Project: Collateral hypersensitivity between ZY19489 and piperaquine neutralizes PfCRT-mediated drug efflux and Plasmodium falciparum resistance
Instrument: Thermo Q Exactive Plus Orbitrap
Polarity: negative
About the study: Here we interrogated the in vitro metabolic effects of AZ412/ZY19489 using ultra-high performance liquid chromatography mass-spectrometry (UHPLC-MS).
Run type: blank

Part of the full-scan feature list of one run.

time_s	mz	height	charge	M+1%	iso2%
1203	369.276	1.1e6	1	21	-
1203	277.145	3.3e6	1	18	-
1203	320.224	8.2e5	1	20	30
1203	332.245	7.6e5	-	-	-
1204	396.276	5.3e6	1	24	3
1204	321.219	1.4e6	1	18	-
1205	392.245	5.7e5	1	25	-
1206	427.318	7.7e5	1	23	-
1206	417.323	3.2e6	1	27	4
1207	355.261	5.6e5	1	21	-
1208	453.370	3.4e6	1	29	4
1208	297.219	6.2e5	1	16	-
1209	343.261	1.5e6	1	20	-
1209	413.303	1.5e6	1	24	-
1209	323.234	1.1e6	1	20	-
1209	383.256	9.0e5	1	24	-
1210	263.213	7.5e6	1	18	1
1210	353.282	1.1e6	1	21	-
1210	362.234	7.8e5	1	24	-
1210	257.166	1.1e6	1	16	-
1211	473.283	2.8e6	1	31	-
1211	332.245	9.8e5	1	17	-
1211	415.318	9.5e5	1	24	-
1211	357.240	6.5e5	1	17	-
1211	302.234	5.6e5	1	16	-
1211	428.874	1.1e6	1	9	76
1211	488.895	9.1e5	1	10	73
1211	391.274	5.8e5	1	19	27
1211	426.877	5.6e5	-	-	-
1213	404.281	1.1e6	1	25	-
1213	371.328	8.6e6	1	24	2
1213	427.282	6.1e5	-	-	-
1214	409.308	2.6e6	1	24	-
1214	262.181	5.9e5	1	18	-
1215	277.145	8.2e5	1	18	-
1215	654.544	7.2e5	1	43	-
1216	282.208	1.7e7	1	17	1
1216	342.229	8.3e6	1	21	2
1216	328.213	1.9e6	1	20	-
1217	299.234	1.9e6	1	17	-
1217	318.185	1.7e6	1	20	34
1217	335.211	9.7e5	1	15	32
1217	284.223	4.3e6	1	16	-
1217	324.219	3.0e6	1	20	-
1217	695.313	1.8e6	1	40	8
1217	401.339	1.5e6	1	26	-
1217	368.245	1.1e6	1	21	-
1217	279.208	9.4e5	1	17	-
1217	449.303	8.7e5	-	-	-
1217	341.318	8.5e5	1	20	-
1218	358.260	9.8e5	1	20	-
1219	554.527	1.2e6	1	35	7
1219	644.961	7.2e5	1	15	-
1219	425.303	3.8e6	1	25	3
1219	344.245	2.3e6	-	-	-
1219	361.271	7.4e5	1	21	-
1219	264.197	5.5e5	1	18	-
1220	292.192	1.9e6	1	18	-
1221	332.224	2.2e6	1	21	-
1221	351.266	8.3e6	1	22	2
1222	310.239	6.1e5	1	19	-
1222	465.298	5.5e5	1	26	-
1222	393.277	1.5e6	1	22	-
1222	430.366	9.8e5	1	23	-
1223	356.245	3.9e6	1	20	2
1225	394.308	1.3e6	1	24	-
1225	411.287	1.9e6	1	24	-
1225	465.370	5.4e5	1	27	-
1226	408.276	6.0e5	1	22	-
1227	473.219	2.8e6	1	27	5
1228	326.234	1.7e7	1	21	2
1228	369.276	1.9e6	1	21	-
1228	401.303	7.0e5	1	22	-
1228	371.256	7.0e5	1	25	11
1228	266.213	6.8e5	1	18	-
1228	376.233	6.3e5	1	16	-
1228	270.208	5.3e6	1	16	-
1229	463.319	2.5e6	1	27	4
1229	272.223	7.2e5	1	15	-
1229	375.266	6.6e5	1	25	-
1230	413.303	5.0e6	1	24	3
1230	423.324	2.2e6	1	26	4
1230	568.543	1.0e6	1	36	7
1230	389.259	9.1e5	1	8	29
1230	355.297	5.5e5	1	22	-
1232	334.239	6.2e5	1	22	-
1234	265.148	4.3e6	1	12	4
1234	357.277	1.1e6	1	21	-
1234	302.234	9.8e5	1	18	-
1234	353.282	9.6e5	1	22	-
1235	399.287	6.5e6	1	23	3
1236	354.266	7.5e5	1	23	-
1236	465.298	5.9e5	1	24	-
1237	269.213	6.6e5	1	18	-
1238	343.297	1.9e6	1	21	-
1239	404.281	1.2e6	1	28	-
1240	453.371	3.8e6	1	29	4
1241	340.214	1.4e6	1	20	-
1241	280.192	1.2e6	1	17	-
1241	362.235	7.4e5	1	24	-
1241	393.350	6.3e5	1	27	-
1241	397.308	5.9e5	1	25	-
1241	433.308	6.9e5	1	24	-
1241	425.339	5.9e5	1	26	-
1241	455.423	5.9e5	1	26	-
1242	425.303	1.3e6	1	26	-
1243	340.250	3.6e6	1	21	2
1243	344.245	1.1e6	1	19	-
1243	365.282	7.8e5	1	23	-
1243	359.256	7.7e5	1	18	-
1244	463.319	1.3e6	1	27	-
1244	481.402	9.5e5	1	30	-
1246	298.203	8.9e5	1	19	-
1250	424.344	6.3e5	1	28	-
1250	421.308	7.7e5	1	25	-
1251	427.282	8.4e5	1	26	-
1251	353.282	5.7e5	1	20	-
1251	385.344	5.5e5	1	26	-
1252	283.265	2.2e6	1	20	-
1252	328.250	9.0e5	1	18	-
1252	348.255	6.7e5	1	21	-
1252	449.303	6.5e5	1	27	-
1252	284.224	1.0e6	1	20	-
1252	309.175	6.9e5	1	17	-
1253	438.360	2.0e6	1	28	4
1253	523.376	5.8e5	1	28	-
1254	412.271	1.7e6	1	25	3
1254	386.292	1.6e6	1	24	6
1254	455.386	8.5e5	1	28	-
1254	464.303	5.5e5	1	32	-
1254	385.308	2.6e6	1	22	3
1258	441.334	1.6e6	1	26	3
1259	397.308	5.7e5	1	24	-
1260	311.169	1.0e6	1	18	5
1261	457.402	1.2e6	1	29	-
1262	449.303	1.1e6	1	25	-
1263	334.240	7.0e5	1	22	-
1263	464.303	6.2e5	1	29	-
1264	284.224	6.6e6	1	18	1
1264	390.249	7.5e5	1	16	84
1264	354.266	5.8e5	1	21	-
1265	359.256	5.9e5	1	16	-
1265	421.308	8.0e5	1	25	-
1268	596.575	7.1e5	1	37	8
1270	250.145	6.0e5	1	16	-
1271	371.292	2.2e6	1	22	2
1272	443.386	9.1e5	1	28	-
1272	467.350	6.3e5	1	28	-
1273	431.342	7.0e5	1	26	29
1274	296.224	1.4e6	1	18	-
1275	455.386	5.0e6	1	28	5
1275	400.308	2.1e6	1	25	3
1277	354.266	1.3e6	1	20	-
1277	270.208	7.0e5	1	16	-
1278	433.308	6.4e5	1	28	-
1280	481.402	2.0e6	1	30	4
1280	399.360	5.4e5	1	29	-
1280	438.360	5.2e6	1	28	4
1281	344.245	5.4e6	1	20	2
1281	293.180	2.3e6	1	16	5
1281	284.224	9.8e5	1	18	-
1282	401.303	7.7e5	1	26	-
1284	325.185	1.1e6	1	18	5
1284	397.308	1.8e6	1	25	3
1285	283.240	3.5e6	1	17	-
1285	568.507	7.5e5	-	-	-
1286	413.376	4.5e6	1	27	4
1286	428.350	1.8e6	1	27	3
1286	457.402	9.9e5	1	28	-
1286	475.393	6.8e5	1	25	-
1288	272.224	2.6e6	1	17	-
1291	483.345	6.3e5	1	27	-
1291	415.319	1.5e6	1	23	4
1292	400.308	6.4e6	1	24	3
1292	371.292	1.7e6	1	21	-
1292	374.235	9.1e5	1	24	-
1292	443.386	6.6e5	1	26	-
1292	297.244	5.9e5	1	19	-
1293	493.329	9.6e5	1	29	5
1293	433.309	6.3e5	1	22	-
1294	469.366	7.6e5	1	28	4
1294	406.261	7.1e5	1	25	-
1296	471.381	5.4e5	1	26	-
1298	319.228	1.2e6	1	23	-
1300	427.319	8.4e5	1	24	-
1300	425.303	7.5e5	1	25	-
1300	290.177	9.3e5	1	18	-
1301	272.224	1.3e6	1	16	-
1302	413.376	8.3e6	1	27	3
1302	475.393	1.5e6	1	29	4
1303	481.402	1.7e6	1	31	5
1303	455.423	1.2e6	1	30	-
1303	425.339	5.4e5	1	29	-
1303	397.308	9.9e5	1	23	-
1304	457.402	3.7e6	1	30	4
1304	526.460	7.0e5	1	32	-
1305	433.358	6.3e5	1	27	35
1306	438.360	1.1e7	1	29	4
1307	469.438	1.5e6	1	31	5
1307	432.386	1.0e6	1	29	-
1309	391.275	9.2e5	1	21	32
1310	415.319	4.1e6	1	25	3
1310	355.297	8.3e5	1	22	-
1312	284.224	4.2e6	1	17	1
1314	483.381	1.6e6	1	29	4
1316	427.391	3.3e7	1	28	4
1316	489.409	5.5e6	1	26	4
1316	488.412	1.3e6	-	-	-
1316	533.415	1.1e6	1	28	4
1316	532.419	5.6e5	-	-	-
1316	254.249	1.8e6	1	18	-
1316	509.394	8.5e5	1	25	6
1317	354.266	9.1e5	1	22	-
1320	455.423	3.8e6	1	30	4
1321	517.440	5.5e5	1	30	-
1321	272.224	5.9e5	1	16	-
1322	389.292	2.0e6	1	22	3
1322	457.402	1.3e6	1	29	4
1324	413.376	1.0e7	1	27	4
1324	475.393	1.5e6	1	26	4
1325	304.229	6.4e5	1	18	-
1326	483.381	2.0e6	1	29	4
1327	455.387	9.0e5	1	29	-
1327	413.304	7.8e5	1	26	4
1327	255.233	1.6e6	-	-	-
1329	385.345	8.6e5	1	24	-
1333	255.233	8.0e6	1	17	1
1334	317.251	6.1e5	1	18	5
1337	417.324	6.9e5	1	25	5
1345	427.391	3.7e7	1	28	4
1345	489.409	6.1e6	1	25	4
1345	254.249	2.3e6	1	17	2
1345	488.412	1.4e6	-	-	-
1345	533.415	1.0e6	1	28	5
1345	509.394	1.0e6	1	28	4
1345	532.419	5.4e5	-	-	-
1346	415.319	2.3e6	1	23	-
1346	355.297	1.0e6	1	23	-
